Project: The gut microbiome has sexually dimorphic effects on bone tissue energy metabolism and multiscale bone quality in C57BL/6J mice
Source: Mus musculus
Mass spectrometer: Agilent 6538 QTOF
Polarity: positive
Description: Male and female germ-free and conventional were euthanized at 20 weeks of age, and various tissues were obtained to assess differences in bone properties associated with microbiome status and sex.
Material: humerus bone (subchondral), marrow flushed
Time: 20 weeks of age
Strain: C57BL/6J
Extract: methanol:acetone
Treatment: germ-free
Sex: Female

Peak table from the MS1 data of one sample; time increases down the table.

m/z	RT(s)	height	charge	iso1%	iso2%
120.964	576	5.0e3	-	-	-
124.299	576	1.1e3	-	-	-
116.947	578	1.9e3	-	-	-
139.117	578	1.8e3	-	-	-
220.875	579	1.6e3	-	-	-
102.127	580	4.0e3	-	-	-
113.935	580	2.6e3	-	-	-
226.948	582	2.0e3	-	-	-
135.923	582	1.7e3	-	-	-
142.974	583	3.9e3	-	-	-
126.961	584	3.7e3	-	-	-
174.874	586	2.9e3	-	-	-
193.923	586	2.0e3	-	-	-
126.089	586	1.8e3	-	-	-
305.154	586	1.7e3	-	-	-
254.860	586	1.1e3	-	-	-
128.948	587	2.5e3	-	-	-
125.960	587	1.4e3	-	-	-
143.991	589	3.1e3	-	-	-
305.148	589	1.5e3	-	-	-
128.960	590	1.7e3	-	-	-
220.854	590	1.6e3	-	-	-
193.159	590	1.5e3	-	-	-
193.928	591	2.5e3	-	-	-
213.886	591	2.2e3	-	-	-
158.946	591	1.6e3	-	-	-
110.056	591	1.2e3	-	-	-
136.069	593	1.6e3	-	-	-
161.101	593	1.5e3	-	-	-
1221.976	593	1.1e3	-	-	-
272.873	594	1.2e3	-	-	-
124.198	594	1.1e3	-	-	-
166.128	595	2.8e3	-	-	-
116.102	595	1.5e3	-	-	-
124.260	595	9.0e2	-	-	-
121.086	597	1.9e3	-	-	-
124.175	597	1.1e3	-	-	-
217.103	598	3.6e3	-	-	-
139.104	599	2.2e3	-	-	-
116.928	599	1.4e3	-	-	-
134.887	601	3.0e3	-	-	-
198.125	601	1.5e3	-	-	-
114.088	601	1.3e3	-	-	-
117.957	601	1.0e3	-	-	-
128.960	602	2.2e3	-	-	-
241.877	602	2.0e3	-	-	-
193.159	602	1.8e3	-	-	-
1221.970	602	9.8e2	-	-	-
1559.906	602	9.8e2	-	-	-
124.276	602	9.4e2	-	-	-
113.939	603	2.3e3	-	-	-
102.053	603	1.3e3	-	-	-
156.135	603	1.0e3	-	-	-
140.915	605	1.5e3	-	-	-
126.961	606	3.5e3	-	-	-
126.997	606	1.9e3	-	-	-
175.118	606	1.7e3	-	-	-
124.249	606	9.0e2	-	-	-
226.152	608	2.3e3	-	-	-
116.970	608	1.3e3	-	-	-
116.102	609	1.4e3	-	-	-
132.899	610	1.7e3	-	-	-
285.276	610	1.3e3	-	-	-
197.891	610	1.2e3	-	-	-
137.958	612	3.4e3	-	-	-
220.880	612	1.5e3	-	-	-
104.954	612	1.0e3	-	-	-
205.905	613	2.9e3	-	-	-
134.891	613	2.4e3	-	-	-
193.928	613	1.8e3	-	-	-
120.907	613	1.3e3	-	-	-
256.902	613	1.0e3	-	-	-
133.072	614	1.4e3	-	-	-
236.851	616	1.8e3	-	-	-
305.148	617	2.0e3	-	-	-
248.893	618	2.4e3	-	-	-
157.891	618	1.7e3	-	-	-
110.974	618	1.7e3	-	-	-
125.960	618	1.3e3	-	-	-
144.923	618	1.3e3	-	-	-
102.937	618	1.3e3	-	-	-
200.852	620	1.6e3	-	-	-
204.884	621	2.1e3	-	-	-
111.965	621	1.4e3	-	-	-
139.104	623	2.3e3	-	-	-
100.939	623	1.6e3	-	-	-
197.891	623	1.5e3	-	-	-
124.160	623	1.4e3	-	-	-
113.935	624	2.4e3	-	-	-
295.188	624	1.6e3	-	-	-
116.970	624	1.1e3	-	-	-
126.089	625	1.3e3	-	-	-
124.202	625	1.2e3	-	-	-
124.191	625	1.1e3	-	-	-
143.991	627	2.4e3	-	-	-
194.932	627	1.4e3	-	-	-
128.960	628	1.7e3	-	-	-
220.875	628	1.3e3	-	-	-
137.041	628	1.3e3	-	-	-
241.877	629	2.0e3	-	-	-
